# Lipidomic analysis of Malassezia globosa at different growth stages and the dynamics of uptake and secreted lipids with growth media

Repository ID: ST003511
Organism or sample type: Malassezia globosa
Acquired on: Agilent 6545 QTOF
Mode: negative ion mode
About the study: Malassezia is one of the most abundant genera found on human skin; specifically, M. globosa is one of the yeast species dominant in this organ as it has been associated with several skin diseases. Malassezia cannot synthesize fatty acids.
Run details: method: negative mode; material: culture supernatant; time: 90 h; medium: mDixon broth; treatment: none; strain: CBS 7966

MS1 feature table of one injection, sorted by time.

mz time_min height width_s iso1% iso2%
419.281 2.44 1.8e3 4 - -
1055.866 2.44 1.1e3 17 - -
174.828 2.45 2.2e3 1 - -
417.266 2.45 1.9e3 3 45 -
171.831 2.46 1.8e3 5 - -
293.213 2.47 9.6e2 2 - -
334.240 2.49 1.2e3 2 - -
176.020 2.51 1.0e3 10 - -
221.800 2.53 1.4e3 2 - -
295.229 2.54 1.4e3 4 - -
160.008 2.55 9.4e2 2 - -
311.243 2.56 1.9e3 3 - -
463.342 2.57 1.2e3 2 - -
838.586 2.57 1.1e3 3 36 -
109.041 2.58 1.8e3 9 - -
225.795 2.59 1.2e3 11 - -
969.008 2.60 9.4e2 9 - -
161.005 2.61 1.3e3 4 - -
157.872 2.62 1.3e3 5 - -
113.002 2.62 1.2e3 8 - -
167.836 2.65 1.6e3 6 - -
243.198 2.68 1.4e3 3 - -
1053.869 2.69 1.1e3 12 - -
251.203 2.71 2.0e3 5 - -
360.256 2.72 1.3e3 4 - -
298.240 2.72 1.2e3 5 - -
221.023 2.72 1.0e3 3 - -
122.036 2.72 9.0e2 5 - -
854.579 2.72 1.7e3 4 76 -
146.965 2.74 1.1e3 3 - -
493.282 2.83 9.3e2 5 - -
180.923 2.83 9.1e2 7 - -
221.800 2.83 1.3e3 3 - -
447.277 2.85 2.1e3 4 21 -
532.295 2.86 1.2e3 4 - -
577.285 2.86 1.1e3 4 - -
719.529 2.86 9.8e2 2 - -
420.324 2.87 2.4e3 3 - -
482.277 2.87 1.6e3 3 - -
487.269 2.87 1.5e3 3 - -
582.120 2.87 1.3e3 4 49 50
506.300 2.87 1.3e3 3 - -
421.228 2.87 2.2e3 2 31 -
533.275 2.87 2.1e3 4 - -
861.550 2.87 2.0e3 3 - -
561.288 2.87 1.4e3 2 50 -
297.154 2.87 1.3e3 2 - -
718.528 2.87 1.1e3 2 - -
577.296 2.87 1.0e3 3 - -
538.329 2.87 9.9e2 3 - -
505.279 2.87 9.6e2 3 - -
139.007 2.87 9.4e2 2 - -
507.296 2.88 2.3e3 3 46 48
533.292 2.88 2.2e3 3 53 72
293.179 2.88 1.7e3 3 - -
865.567 2.88 1.3e3 2 58 86
265.149 2.88 1.3e3 3 - -
462.292 2.88 1.3e3 3 - -
560.289 2.88 9.5e2 3 - -
384.256 2.88 2.1e3 3 37 -
297.244 2.88 2.0e3 4 - -
115.921 2.88 1.3e3 3 - -
491.283 2.88 1.1e3 3 - -
130.041 2.89 1.0e3 3 - -
862.555 2.89 1.0e3 3 - -
580.125 2.89 9.7e2 5 52 -
116.025 2.90 1.6e3 2 - -
362.238 2.90 9.3e2 3 - -
107.025 2.93 1.6e3 6 - -
106.042 2.95 9.5e2 3 - -
187.004 2.95 9.4e2 3 - -
182.989 2.95 1.1e3 6 - -
133.010 2.96 2.5e3 4 - -
177.017 2.97 1.4e3 7 - -
219.030 2.97 9.9e2 4 - -
109.041 2.99 2.0e3 2 - -
174.024 3.00 1.1e3 3 - -
797.557 3.01 9.1e2 6 - -
369.277 3.05 9.4e2 3 - -
342.264 3.07 1.0e3 4 - -
854.579 3.08 1.3e3 3 51 -
1053.869 3.10 1.2e3 3 - -
132.020 3.11 9.7e2 5 - -
146.907 3.11 9.1e2 3 - -
104.997 3.12 9.5e2 4 - -
257.213 3.18 1.5e3 4 - -
138.860 3.20 1.0e3 4 - -
221.024 3.24 1.3e3 3 - -
174.007 3.26 9.3e2 2 - -
983.993 3.28 1.1e3 10 - -
177.017 3.29 1.3e3 16 - -
233.009 3.31 9.4e2 5 - -
325.259 3.32 1.2e3 3 - -
291.197 3.34 2.5e3 4 28 -
177.016 3.37 1.0e3 3 - -
149.004 3.37 9.7e2 3 - -
295.229 3.39 1.7e3 6 - -
140.025 3.41 1.1e3 3 - -
175.022 3.42 1.3e3 4 - -
375.292 3.42 1.3e3 3 - -
